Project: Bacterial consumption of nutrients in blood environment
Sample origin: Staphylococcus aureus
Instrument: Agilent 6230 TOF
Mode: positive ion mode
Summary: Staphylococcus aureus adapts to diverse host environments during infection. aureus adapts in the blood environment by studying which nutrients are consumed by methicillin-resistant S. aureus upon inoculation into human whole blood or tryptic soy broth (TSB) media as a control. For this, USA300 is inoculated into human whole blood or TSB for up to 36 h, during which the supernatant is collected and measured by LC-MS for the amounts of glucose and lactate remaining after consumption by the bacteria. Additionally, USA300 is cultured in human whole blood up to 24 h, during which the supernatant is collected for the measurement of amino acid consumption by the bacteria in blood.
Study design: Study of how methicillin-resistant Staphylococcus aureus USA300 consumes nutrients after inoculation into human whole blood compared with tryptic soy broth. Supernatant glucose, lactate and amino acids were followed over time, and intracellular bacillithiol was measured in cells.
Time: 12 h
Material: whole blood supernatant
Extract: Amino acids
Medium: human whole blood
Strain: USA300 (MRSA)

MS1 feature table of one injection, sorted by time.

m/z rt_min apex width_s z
350.152 0.15 7.5e3 8 -
256.179 0.20 9.7e3 44 -
369.271 0.23 9.3e3 10 -
408.341 0.25 1.2e4 14 -
381.204 0.25 7.3e3 30 -
415.300 0.28 7.5e3 17 -
355.227 0.32 6.4e3 6 -
263.183 0.35 7.0e3 21 -
392.292 0.37 8.0e3 11 -
534.428 0.38 6.9e3 8 -
164.090 0.40 1.3e4 14 -
249.157 0.42 6.7e3 14 -
151.103 0.43 1.3e4 16 -
364.337 0.43 7.7e3 6 -
466.333 0.43 7.7e3 13 -
424.365 0.45 1.3e4 51 -
466.344 0.45 8.3e3 30 -
413.309 0.48 1.4e4 6 -
397.227 0.48 9.7e3 33 -
497.262 0.53 6.4e3 14 -
164.089 0.55 1.3e4 16 -
164.126 0.55 6.4e3 9 -
460.316 0.58 7.2e3 24 -
408.344 0.60 1.1e4 9 -
230.179 0.60 8.2e3 46 -
426.222 0.60 6.9e3 8 -
540.434 0.62 8.1e3 8 -
392.291 0.62 6.8e3 7 -
174.087 0.62 6.4e3 8 -
356.299 0.63 8.0e3 15 -
413.298 0.65 1.2e4 24 -
422.304 0.65 7.8e3 6 -
360.982 0.65 6.4e3 48 -
125.090 0.68 7.9e3 6 -
232.989 0.72 7.7e3 12 -
438.030 0.73 1.9e4 12 -
248.964 0.73 9.5e3 12 -
223.080 0.75 2.7e4 10 -
433.075 0.75 1.8e4 11 -
454.005 0.75 1.2e4 11 -
228.033 0.75 9.6e3 11 -
466.336 0.75 7.9e3 7 -
490.233 0.77 1.0e4 14 -
249.059 0.78 8.0e3 8 -
206.145 0.78 7.2e3 23 -
142.109 0.80 6.9e3 41 -
232.031 0.80 6.8e3 10 -
419.307 0.82 6.6e3 10 -
206.142 0.83 1.0e4 10 -
352.119 0.83 9.7e3 11 -
255.173 0.83 6.9e3 6 -
439.272 0.83 6.4e3 7 -
454.291 0.83 6.3e3 6 -
426.199 0.85 1.2e4 13 -
377.214 0.85 6.8e3 6 -
492.324 0.87 1.9e4 8 -
535.354 0.87 1.5e4 6 -
517.358 0.87 1.1e4 9 -
408.182 0.87 1.0e4 8 -
417.316 0.87 6.4e3 8 -
447.335 0.88 3.4e4 12 1
666.689 0.88 1.6e4 12 1
179.161 0.88 1.6e4 19 -
607.348 0.88 1.5e4 6 -
71.050 0.88 1.3e4 12 -
533.432 0.88 1.3e4 8 -
644.552 0.88 1.0e4 10 -
608.378 0.88 9.5e3 6 -
241.111 0.88 8.3e3 23 -
408.342 0.88 8.0e3 6 -
771.152 0.88 7.1e3 33 -
416.318 0.90 2.0e4 11 -
144.120 0.90 1.7e4 21 -
881.348 0.90 1.2e4 13 -
512.279 0.90 8.0e3 10 -
770.157 0.90 7.6e3 49 -
91.075 0.90 7.6e3 10 -
618.133 0.90 6.5e3 11 -
93.091 0.92 2.1e4 9 -
53.003 0.92 9.4e3 10 -
440.226 0.92 7.7e3 12 -
151.118 0.93 1.2e4 6 -
701.335 0.93 1.2e4 29 -
378.328 0.95 1.1e4 11 -
611.489 0.97 3.3e4 7 -
567.459 0.98 3.5e4 7 -
482.389 0.98 3.0e4 10 -
113.132 0.98 2.9e4 10 -
601.477 0.98 2.9e4 13 -
518.384 0.98 2.9e4 6 -
609.474 0.98 2.6e4 8 -
261.207 0.98 2.6e4 10 -
483.378 0.98 2.5e4 6 -
556.443 0.98 2.2e4 9 -
574.451 0.98 2.2e4 6 -
510.402 0.98 2.1e4 6 -
570.464 0.98 2.1e4 8 -
608.479 0.98 2.0e4 7 -
600.477 0.98 2.0e4 11 -
603.465 0.98 1.8e4 7 -
405.370 0.98 1.8e4 6 -
359.315 0.98 1.6e4 8 -
622.491 0.98 1.3e4 6 -
605.454 1.00 3.5e4 12 1
485.359 1.00 3.2e4 6 -
457.337 1.00 3.0e4 5 -
311.109 1.00 2.9e4 7 -
292.078 1.00 2.6e4 7 -
528.417 1.00 2.4e4 11 -
513.381 1.00 2.4e4 9 -
347.265 1.00 1.8e4 4 -
389.274 1.00 1.8e4 5 -
500.386 1.00 1.4e4 7 -
637.317 1.02 3.3e4 4 -
629.448 1.02 2.1e4 8 -
71.085 1.02 2.0e4 10 -
574.442 1.02 1.8e4 5 -
293.213 1.02 1.6e4 7 -
604.464 1.02 1.4e4 4 -
477.365 1.03 3.1e4 5 -
587.439 1.03 2.7e4 9 -
484.392 1.03 2.4e4 4 -
239.235 1.03 2.2e4 6 -
223.169 1.03 2.1e4 10 -
649.460 1.03 1.8e4 9 -
568.461 1.03 1.6e4 4 -
647.461 1.03 1.5e4 8 -
223.202 1.03 1.5e4 9 -
499.367 1.03 1.5e4 4 -
551.442 1.05 3.4e4 4 -
676.526 1.05 3.3e4 6 -
994.740 1.05 3.3e4 5 1
569.458 1.05 3.0e4 4 -
439.355 1.05 2.9e4 4 -
529.385 1.05 2.7e4 5 -
738.428 1.05 2.6e4 5 -
644.453 1.05 2.6e4 7 1
992.726 1.05 2.4e4 4 -
425.359 1.05 2.4e4 4 -
354.336 1.05 2.3e4 9 -
271.232 1.05 2.2e4 6 -
401.268 1.05 2.1e4 4 -
938.678 1.05 2.1e4 4 -
532.388 1.05 2.1e4 7 -
258.212 1.05 1.7e4 10 -
322.042 1.07 2.8e4 5 -
819.522 1.07 2.6e4 9 -
508.392 1.07 2.5e4 8 -
257.213 1.07 1.8e4 8 -
343.238 1.07 1.5e4 8 -
385.161 1.08 3.6e4 8 -
443.208 1.08 2.8e4 8 -
284.286 1.08 2.0e4 7 -
602.477 1.08 1.9e4 11 -
325.297 1.08 1.6e4 8 -
296.252 1.08 1.4e4 11 -
343.320 1.08 1.4e4 8 -
788.522 1.10 2.9e4 6 -
287.232 1.10 2.4e4 5 -
416.050 1.10 2.3e4 17 -
361.241 1.10 2.2e4 8 -
305.170 1.10 1.9e4 38 -
381.219 1.10 1.6e4 7 -
235.171 1.10 1.6e4 6 -
264.096 1.12 3.6e4 6 -
291.225 1.12 2.5e4 12 -
169.087 1.12 1.8e4 11 -
728.481 1.13 3.1e4 7 -
230.175 1.13 2.7e4 8 -
531.229 1.13 2.2e4 5 -
213.150 1.13 2.2e4 11 -
526.271 1.13 1.8e4 6 -
310.313 1.13 1.7e4 8 -
352.320 1.13 1.6e4 7 -
375.210 1.13 1.4e4 5 -
324.288 1.15 3.1e4 4 -
244.196 1.15 2.7e4 8 -
348.286 1.15 2.4e4 8 -
185.156 1.15 2.1e4 12 -
204.125 1.15 2.0e4 6 -
169.157 1.15 2.0e4 6 -
98.095 1.15 2.0e4 23 -
165.148 1.15 1.8e4 4 -
169.121 1.15 1.7e4 7 -
141.091 1.15 1.4e4 8 -
155.141 1.15 1.4e4 7 -
472.114 1.17 3.3e4 10 -
480.223 1.17 2.6e4 6 -
349.174 1.17 2.3e4 6 -
482.405 1.17 2.2e4 12 -
457.238 1.17 1.8e4 15 -
155.109 1.17 1.8e4 9 -
375.144 1.17 1.8e4 5 -
141.127 1.17 1.7e4 10 -
881.342 1.17 1.4e4 16 -
347.163 1.18 3.5e4 6 -
615.317 1.18 3.2e4 7 1
655.253 1.18 3.2e4 4 -
473.336 1.18 3.0e4 13 -
430.225 1.18 2.7e4 9 -
